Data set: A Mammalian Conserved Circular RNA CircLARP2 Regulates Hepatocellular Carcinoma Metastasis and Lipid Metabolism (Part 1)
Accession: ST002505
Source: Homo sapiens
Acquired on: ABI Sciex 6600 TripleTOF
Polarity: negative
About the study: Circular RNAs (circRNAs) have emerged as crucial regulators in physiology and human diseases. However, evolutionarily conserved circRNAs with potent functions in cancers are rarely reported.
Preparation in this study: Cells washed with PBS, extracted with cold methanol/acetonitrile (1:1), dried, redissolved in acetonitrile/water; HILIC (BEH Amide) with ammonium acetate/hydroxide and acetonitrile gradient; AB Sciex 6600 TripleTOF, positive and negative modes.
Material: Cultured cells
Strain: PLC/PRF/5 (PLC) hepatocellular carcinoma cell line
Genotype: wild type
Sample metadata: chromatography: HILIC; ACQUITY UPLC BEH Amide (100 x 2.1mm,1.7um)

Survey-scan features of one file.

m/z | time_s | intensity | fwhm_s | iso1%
143.047 | 415 | 2.8e3 | 4 | -
391.014 | 415 | 1.9e3 | 5 | -
175.018 | 415 | 1.8e3 | 4 | -
773.075 | 415 | 1.7e3 | 4 | 44
351.957 | 415 | 1.2e3 | 5 | -
541.125 | 415 | 1.0e3 | 3 | -
377.039 | 416 | 2.5e3 | 4 | -
334.062 | 416 | 1.2e3 | 8 | -
373.207 | 416 | 1.1e3 | 5 | -
179.031 | 416 | 1.1e3 | 3 | -
338.046 | 416 | 1.1e3 | 15 | -
272.053 | 416 | 8.2e3 | 10 | -
391.145 | 416 | 7.3e3 | 4 | 21
376.045 | 416 | 3.6e3 | 7 | -
259.018 | 416 | 3.2e3 | 4 | -
610.064 | 416 | 1.2e3 | 3 | -
485.270 | 416 | 1.1e3 | 6 | -
273.052 | 416 | 1.1e3 | 6 | -
254.989 | 417 | 3.5e3 | 3 | -
288.081 | 417 | 2.6e3 | 4 | -
642.356 | 417 | 1.3e3 | 6 | -
450.073 | 418 | 1.2e3 | 3 | -
555.200 | 418 | 1.2e3 | 3 | -
693.335 | 418 | 1.0e3 | 6 | -
331.114 | 418 | 5.0e3 | 4 | -
321.128 | 418 | 4.7e3 | 7 | 16
484.163 | 418 | 1.9e3 | 4 | -
239.039 | 418 | 1.3e3 | 5 | -
525.267 | 418 | 1.3e3 | 4 | 29
71.013 | 419 | 1.5e3 | 23 | -
411.194 | 419 | 1.4e3 | 4 | 25
115.003 | 420 | 8.9e3 | 14 | 7
679.290 | 420 | 3.4e3 | 3 | 35
563.030 | 420 | 1.6e3 | 7 | 22
458.225 | 421 | 8.8e3 | 5 | 23
493.191 | 421 | 2.9e3 | 7 | -
607.180 | 421 | 2.6e3 | 5 | 26
580.161 | 421 | 1.6e3 | 5 | -
280.021 | 421 | 1.4e3 | 8 | -
462.184 | 422 | 7.2e3 | 5 | 22
396.113 | 422 | 6.6e3 | 5 | 18
171.006 | 422 | 5.4e3 | 8 | -
269.075 | 422 | 4.0e3 | 6 | 13
229.082 | 422 | 3.9e3 | 6 | 15
175.024 | 422 | 2.0e3 | 5 | -
118.050 | 422 | 1.7e3 | 8 | -
185.091 | 422 | 1.4e3 | 3 | -
572.082 | 422 | 1.2e3 | 4 | -
327.031 | 422 | 1.1e3 | 14 | -
539.158 | 422 | 1.1e3 | 5 | -
471.184 | 422 | 6.2e3 | 5 | 24
462.179 | 422 | 5.6e3 | 8 | 28
386.029 | 422 | 2.8e3 | 6 | -
561.142 | 422 | 1.4e3 | 6 | -
410.564 | 422 | 1.1e3 | 6 | -
195.008 | 422 | 1.1e3 | 4 | -
418.191 | 422 | 9.9e2 | 7 | -
89.024 | 422 | 9.7e2 | 25 | -
650.066 | 423 | 2.8e3 | 3 | 24
572.232 | 423 | 1.6e3 | 5 | -
672.046 | 423 | 1.4e3 | 3 | 24
324.529 | 423 | 1.4e3 | 5 | -
236.987 | 424 | 6.0e3 | 8 | 13
389.100 | 424 | 2.6e3 | 5 | 26
274.103 | 424 | 2.1e3 | 8 | 13
217.002 | 424 | 2.0e3 | 15 | -
235.991 | 424 | 1.6e3 | 8 | -
328.007 | 424 | 1.3e3 | 16 | -
386.034 | 425 | 3.3e3 | 6 | -
373.144 | 425 | 1.6e3 | 5 | -
517.113 | 425 | 1.4e3 | 4 | -
554.216 | 425 | 1.0e3 | 5 | -
304.115 | 425 | 4.8e3 | 7 | 10
141.066 | 425 | 4.8e3 | 5 | 12
225.049 | 425 | 4.5e3 | 6 | 10
451.106 | 425 | 1.9e3 | 4 | -
473.089 | 425 | 1.8e3 | 6 | -
359.157 | 425 | 1.1e3 | 4 | -
111.008 | 427 | 5.9e3 | 5 | 5
293.081 | 427 | 2.6e3 | 5 | 16
436.168 | 428 | 2.9e3 | 6 | -
244.101 | 428 | 1.7e3 | 5 | -
469.086 | 428 | 1.3e3 | 9 | -
551.218 | 428 | 1.6e3 | 3 | -
491.064 | 428 | 1.4e3 | 6 | 20
788.222 | 429 | 9.6e2 | 4 | -
265.007 | 430 | 9.9e2 | 8 | -
357.142 | 431 | 1.9e3 | 8 | -
330.130 | 431 | 1.3e3 | 6 | -
217.082 | 431 | 7.6e3 | 4 | 11
558.250 | 431 | 3.5e3 | 4 | -
318.019 | 431 | 3.3e3 | 7 | -
563.231 | 431 | 2.3e3 | 4 | -
462.182 | 431 | 2.3e3 | 4 | 27
509.043 | 431 | 2.2e3 | 7 | 14
245.031 | 431 | 1.3e3 | 6 | -
215.067 | 431 | 1.2e3 | 5 | -
876.312 | 432 | 3.4e3 | 5 | 38
584.033 | 432 | 1.3e3 | 7 | -
274.104 | 433 | 6.8e3 | 4 | -
265.093 | 433 | 1.0e3 | 5 | -
175.018 | 433 | 8.1e3 | 7 | -
283.102 | 433 | 6.7e3 | 5 | 14
76.970 | 433 | 3.5e3 | 34 | -
515.244 | 433 | 2.4e3 | 3 | 34
825.379 | 433 | 1.6e3 | 4 | -
374.155 | 433 | 1.5e3 | 4 | -
151.982 | 433 | 1.4e3 | 8 | -
572.262 | 433 | 1.4e3 | 4 | -
94.980 | 433 | 1.2e3 | 33 | -
334.125 | 434 | 6.5e3 | 4 | 15
431.177 | 434 | 2.0e3 | 4 | -
183.039 | 434 | 1.7e3 | 18 | -
387.150 | 434 | 1.6e3 | 7 | -
144.030 | 434 | 1.6e3 | 3 | -
758.327 | 434 | 1.2e3 | 5 | 41
581.232 | 434 | 1.2e3 | 3 | -
578.161 | 434 | 1.1e3 | 4 | -
506.102 | 434 | 1.0e3 | 8 | -
806.075 | 434 | 1.0e3 | 4 | -
345.098 | 434 | 9.6e2 | 7 | -
247.039 | 435 | 3.4e3 | 11 | -
302.992 | 435 | 3.3e3 | 6 | 13
403.554 | 435 | 3.1e3 | 4 | -
342.949 | 435 | 3.0e3 | 5 | -
188.020 | 435 | 2.3e3 | 4 | -
342.092 | 435 | 1.7e3 | 4 | -
808.119 | 436 | 8.9e3 | 4 | -
632.201 | 436 | 6.8e3 | 4 | 22
191.019 | 436 | 3.8e3 | 4 | -
342.955 | 436 | 2.9e3 | 5 | -
498.038 | 436 | 2.6e3 | 3 | -
321.003 | 436 | 2.4e3 | 6 | -
443.121 | 436 | 1.2e3 | 4 | -
62.964 | 436 | 1.0e3 | 5 | -
432.575 | 436 | 9.8e2 | 4 | -
79.957 | 436 | 8.4e3 | 3 | -
444.087 | 436 | 7.0e3 | 6 | -
98.957 | 436 | 3.0e3 | 3 | -
488.059 | 436 | 2.6e3 | 4 | -
618.066 | 436 | 2.4e3 | 3 | -
1103.095 | 437 | 5.2e3 | 3 | -
906.133 | 437 | 1.8e3 | 3 | -
538.358 | 437 | 1.8e3 | 3 | -
500.014 | 438 | 7.3e3 | 6 | -
408.013 | 438 | 2.5e3 | 7 | -
134.047 | 438 | 1.2e3 | 3 | -
503.116 | 439 | 4.3e3 | 2 | -
596.992 | 439 | 2.0e3 | 4 | -
607.264 | 439 | 2.0e3 | 6 | -
774.093 | 439 | 1.2e3 | 5 | -
564.060 | 439 | 8.8e3 | 6 | -
644.032 | 439 | 7.8e3 | 6 | -
335.066 | 439 | 6.9e3 | 4 | -
691.003 | 439 | 3.6e3 | 6 | -
608.928 | 439 | 2.0e3 | 3 | -
708.005 | 439 | 2.0e3 | 5 | -
658.945 | 439 | 2.0e3 | 4 | -
613.063 | 439 | 1.6e3 | 4 | -
609.635 | 439 | 1.6e3 | 3 | -
609.397 | 439 | 1.6e3 | 4 | -
466.953 | 439 | 1.2e3 | 5 | -
615.002 | 439 | 1.2e3 | 5 | -
610.214 | 440 | 6.7e3 | 6 | -
923.372 | 440 | 3.2e3 | 4 | -
886.956 | 440 | 3.0e3 | 4 | -
690.988 | 440 | 2.8e3 | 4 | -
496.044 | 440 | 1.6e3 | 4 | -
812.139 | 440 | 1.6e3 | 4 | -
611.011 | 440 | 1.2e3 | 4 | -
111.020 | 441 | 7.0e3 | 4 | -
610.205 | 441 | 6.1e3 | 8 | -
804.439 | 441 | 3.5e3 | 4 | -
611.233 | 441 | 3.0e3 | 6 | -
812.165 | 441 | 2.8e3 | 4 | -
305.016 | 441 | 2.0e3 | 5 | -
611.164 | 441 | 2.0e3 | 4 | -
608.407 | 441 | 1.6e3 | 4 | -
608.888 | 441 | 1.2e3 | 4 | -
609.651 | 441 | 1.2e3 | 4 | -
828.974 | 441 | 2.7e3 | 5 | -
645.058 | 441 | 2.0e3 | 4 | -
1032.061 | 442 | 4.2e3 | 5 | 38
686.052 | 442 | 4.0e3 | 9 | -
405.151 | 442 | 2.4e3 | 6 | -
708.023 | 442 | 2.0e3 | 4 | -
645.029 | 442 | 1.6e3 | 5 | -
686.043 | 443 | 4.5e3 | 6 | -
814.986 | 443 | 2.9e3 | 5 | -
203.066 | 443 | 4.6e3 | 6 | -
663.039 | 444 | 2.8e3 | 3 | -
487.104 | 445 | 3.8e3 | 5 | -
963.107 | 445 | 3.3e3 | 4 | -
739.121 | 445 | 1.6e3 | 3 | -
522.044 | 445 | 3.0e3 | 2 | -
429.021 | 445 | 2.3e3 | 5 | -
975.109 | 445 | 2.3e3 | 5 | -
622.066 | 446 | 6.1e3 | 6 | 35
557.018 | 446 | 1.2e3 | 4 | -
195.047 | 446 | 3.2e3 | 5 | -
188.963 | 446 | 2.8e3 | 4 | -
282.939 | 446 | 2.7e3 | 3 | -
473.044 | 446 | 1.1e3 | 6 | -
112.040 | 446 | 9.7e2 | 8 | -
718.288 | 447 | 6.8e3 | 3 | 41
259.024 | 447 | 5.4e3 | 7 | -
222.977 | 447 | 3.9e3 | 7 | -
264.935 | 447 | 3.6e3 | 7 | -
115.003 | 447 | 2.7e3 | 9 | -
210.998 | 447 | 2.6e3 | 7 | -
175.017 | 447 | 2.4e3 | 5 | -
816.198 | 447 | 2.3e3 | 4 | -
374.154 | 447 | 2.0e3 | 4 | -
391.143 | 447 | 1.8e3 | 3 | -
450.155 | 447 | 1.6e3 | 4 | -
204.030 | 447 | 1.4e3 | 6 | -
94.980 | 447 | 9.7e2 | 6 | -
247.041 | 448 | 6.8e3 | 5 | -
259.019 | 448 | 4.1e3 | 12 | -
188.958 | 448 | 3.4e3 | 6 | -
264.930 | 448 | 2.3e3 | 6 | -
183.041 | 448 | 2.1e3 | 8 | -
715.096 | 448 | 2.0e3 | 5 | -
78.720 | 448 | 2.0e3 | 2 | -
248.025 | 448 | 1.5e3 | 7 | -
344.970 | 448 | 1.3e3 | 6 | -
481.070 | 448 | 6.5e3 | 6 | -
247.037 | 448 | 6.3e3 | 8 | -
526.107 | 448 | 5.0e3 | 6 | 21
518.074 | 448 | 3.6e3 | 6 | 22
406.021 | 448 | 3.4e3 | 5 | 25
449.153 | 448 | 2.6e3 | 2 | -
178.886 | 448 | 1.7e3 | 5 | -
425.039 | 448 | 1.6e3 | 3 | -
536.127 | 448 | 1.5e3 | 5 | -
538.127 | 448 | 1.2e3 | 4 | -
445.978 | 448 | 1.2e3 | 4 | -
483.060 | 448 | 1.1e3 | 4 | -
80.964 | 448 | 9.6e2 | 6 | -
693.117 | 449 | 5.5e3 | 4 | -
499.117 | 449 | 5.3e3 | 3 | -
62.964 | 449 | 5.3e3 | 8 | -
518.064 | 449 | 4.1e3 | 5 | -
141.016 | 449 | 3.2e3 | 12 | -
145.061 | 449 | 2.1e3 | 4 | -
576.076 | 449 | 2.1e3 | 4 | -
217.001 | 449 | 2.1e3 | 6 | -
422.135 | 449 | 1.5e3 | 4 | -
713.184 | 449 | 1.1e3 | 3 | -
534.121 | 450 | 6.5e3 | 4 | -
581.182 | 450 | 6.2e3 | 3 | -
271.055 | 450 | 1.9e3 | 5 | -
410.070 | 450 | 1.6e3 | 4 | -
157.121 | 450 | 1.6e3 | 12 | -
717.100 | 450 | 1.2e3 | 5 | -
241.046 | 450 | 8.1e3 | 4 | -
261.053 | 450 | 6.7e3 | 4 | -
287.034 | 450 | 5.2e3 | 5 | -
445.051 | 450 | 5.2e3 | 3 | -
635.119 | 450 | 4.4e3 | 3 | -
183.078 | 450 | 3.9e3 | 4 | -
343.019 | 450 | 3.9e3 | 5 | -
211.002 | 450 | 3.1e3 | 8 | -
638.160 | 450 | 3.0e3 | 4 | -
227.070 | 450 | 3.0e3 | 5 | -
307.038 | 450 | 2.9e3 | 5 | -
388.058 | 450 | 2.9e3 | 4 | -
209.054 | 450 | 2.2e3 | 3 | -
464.106 | 450 | 1.3e3 | 4 | -
456.020 | 450 | 1.0e3 | 4 | -
621.086 | 451 | 6.5e3 | 7 | -
563.035 | 451 | 6.0e3 | 8 | -
622.073 | 451 | 5.9e3 | 7 | -
515.109 | 451 | 2.8e3 | 3 | -
508.108 | 451 | 2.1e3 | 3 | -
469.543 | 452 | 7.6e3 | 3 | -
940.089 | 452 | 6.8e3 | 3 | -
485.081 | 452 | 3.1e3 | 3 | -
381.015 | 452 | 2.9e3 | 4 | -
934.089 | 452 | 1.6e3 | 6 | -
956.075 | 452 | 1.2e3 | 3 | -
629.053 | 452 | 5.9e3 | 6 | -
452.036 | 452 | 3.9e3 | 5 | -
282.022 | 452 | 3.1e3 | 5 | -
1175.061 | 452 | 2.7e3 | 6 | -
856.136 | 452 | 2.7e3 | 3 | -
1153.082 | 453 | 5.3e3 | 5 | 38
522.042 | 453 | 4.6e3 | 4 | -
991.016 | 453 | 3.9e3 | 4 | -
499.018 | 453 | 3.4e3 | 7 | -
766.103 | 453 | 1.2e3 | 3 | -
562.930 | 454 | 8.2e3 | 3 | -
788.988 | 454 | 3.5e3 | 4 | -
814.984 | 454 | 3.4e3 | 4 | -
453.028 | 454 | 2.9e3 | 4 | -
569.114 | 454 | 2.7e3 | 6 | -
569.063 | 454 | 4.6e3 | 4 | -
384.982 | 454 | 3.9e3 | 8 | -
241.009 | 454 | 2.5e3 | 6 | -
564.293 | 454 | 2.3e3 | 6 | -
669.025 | 454 | 2.2e3 | 5 | -
644.024 | 454 | 2.0e3 | 5 | -
686.044 | 454 | 1.6e3 | 4 | -
120.980 | 454 | 1.6e3 | 3 | -
799.064 | 455 | 2.0e3 | 6 | -
591.039 | 455 | 2.0e3 | 8 | -
889.077 | 455 | 1.6e3 | 7 | -
534.057 | 455 | 1.2e3 | 4 | -
645.024 | 456 | 4.9e3 | 8 | -
666.996 | 456 | 2.9e3 | 4 | -
557.091 | 456 | 2.4e3 | 7 | -
697.084 | 456 | 2.0e3 | 3 | -
769.133 | 456 | 1.6e3 | 4 | -
535.038 | 456 | 5.3e3 | 5 | -
192.019 | 456 | 4.2e3 | 4 | -
421.066 | 456 | 3.7e3 | 4 | -
588.025 | 456 | 2.7e3 | 4 | -
467.080 | 456 | 2.7e3 | 5 | -
557.083 | 456 | 1.3e3 | 8 | -
171.138 | 456 | 1.3e3 | 11 | -
564.047 | 456 | 1.2e3 | 7 | -
643.027 | 457 | 7.1e3 | 8 | -
798.065 | 457 | 3.8e3 | 6 | -
128.037 | 457 | 2.0e3 | 4 | -
289.994 | 457 | 1.6e3 | 5 | -
1197.040 | 457 | 1.6e3 | 7 | -
911.086 | 457 | 1.6e3 | 3 | -
798.034 | 457 | 1.6e3 | 4 | -
619.060 | 457 | 1.2e3 | 4 | -
463.012 | 457 | 1.2e3 | 7 | -
495.042 | 458 | 4.4e3 | 6 | -
540.055 | 458 | 6.5e3 | 5 | -
563.030 | 458 | 6.1e3 | 7 | 33
604.135 | 458 | 5.3e3 | 4 | -
485.079 | 458 | 3.7e3 | 8 | 35
581.037 | 458 | 3.5e3 | 3 | -
518.070 | 458 | 2.1e3 | 5 | -
917.064 | 458 | 1.3e3 | 3 | -
541.048 | 458 | 1.2e3 | 7 | -
620.076 | 458 | 1.0e3 | 5 | -
572.026 | 458 | 1.0e3 | 3 | -
380.013 | 459 | 6.7e3 | 14 | -
462.099 | 459 | 5.9e3 | 12 | -
562.057 | 459 | 2.2e3 | 3 | -
910.065 | 459 | 2.0e3 | 4 | -
553.046 | 459 | 2.0e3 | 7 | -
201.023 | 459 | 1.7e3 | 3 | -
585.068 | 459 | 1.6e3 | 3 | -
576.082 | 459 | 1.4e3 | 7 | -
178.882 | 459 | 1.3e3 | 18 | -
314.045 | 459 | 1.0e3 | 11 | -
212.960 | 459 | 1.0e3 | 11 | -
472.058 | 459 | 6.4e3 | 7 | 26
614.100 | 459 | 2.7e3 | 9 | -
195.041 | 459 | 1.6e3 | 5 | -
494.989 | 459 | 1.3e3 | 4 | -
282.943 | 459 | 1.3e3 | 7 | -
345.012 | 459 | 1.1e3 | 8 | -
835.285 | 460 | 4.9e3 | 5 | 36
247.041 | 460 | 4.2e3 | 14 | -
412.039 | 460 | 1.7e3 | 5 | -
458.035 | 460 | 1.2e3 | 3 | -
313.043 | 461 | 7.3e3 | 9 | -
347.058 | 461 | 6.4e3 | 13 | -
590.125 | 461 | 5.0e3 | 4 | -
526.105 | 461 | 4.8e3 | 6 | 21
670.092 | 461 | 3.5e3 | 10 | 31
432.091 | 461 | 2.3e3 | 9 | -
632.074 | 461 | 1.7e3 | 10 | -
549.131 | 461 | 1.6e3 | 10 | 27
646.058 | 461 | 1.4e3 | 3 | -
227.066 | 461 | 1.1e3 | 5 | -
453.077 | 461 | 4.8e3 | 5 | 20
809.153 | 461 | 4.0e3 | 3 | 29
432.086 | 461 | 2.3e3 | 5 | -
424.044 | 461 | 2.0e3 | 7 | -
404.130 | 461 | 1.7e3 | 5 | -
188.961 | 461 | 1.6e3 | 9 | -
481.070 | 461 | 1.5e3 | 10 | 35
669.090 | 461 | 1.4e3 | 10 | -
662.068 | 461 | 1.4e3 | 5 | -
525.115 | 461 | 1.0e3 | 4 | -
61.988 | 462 | 6.4e3 | 25 | -
540.050 | 462 | 4.4e3 | 18 | -
247.037 | 462 | 3.8e3 | 8 | -
536.069 | 462 | 3.8e3 | 4 | 20
497.102 | 462 | 3.6e3 | 6 | 22
417.008 | 462 | 3.3e3 | 6 | -
684.050 | 462 | 2.6e3 | 11 | 30
382.994 | 462 | 2.3e3 | 11 | -
939.109 | 462 | 2.1e3 | 4 | 40
398.021 | 462 | 1.9e3 | 12 | -
273.035 | 462 | 1.8e3 | 5 | -
204.031 | 462 | 1.8e3 | 12 | -
435.043 | 462 | 1.5e3 | 4 | -
382.048 | 462 | 1.0e3 | 9 | -
282.038 | 463 | 5.7e3 | 8 | 9
380.018 | 463 | 5.2e3 | 11 | -
469.053 | 463 | 4.7e3 | 3 | -
661.073 | 463 | 4.5e3 | 8 | 37
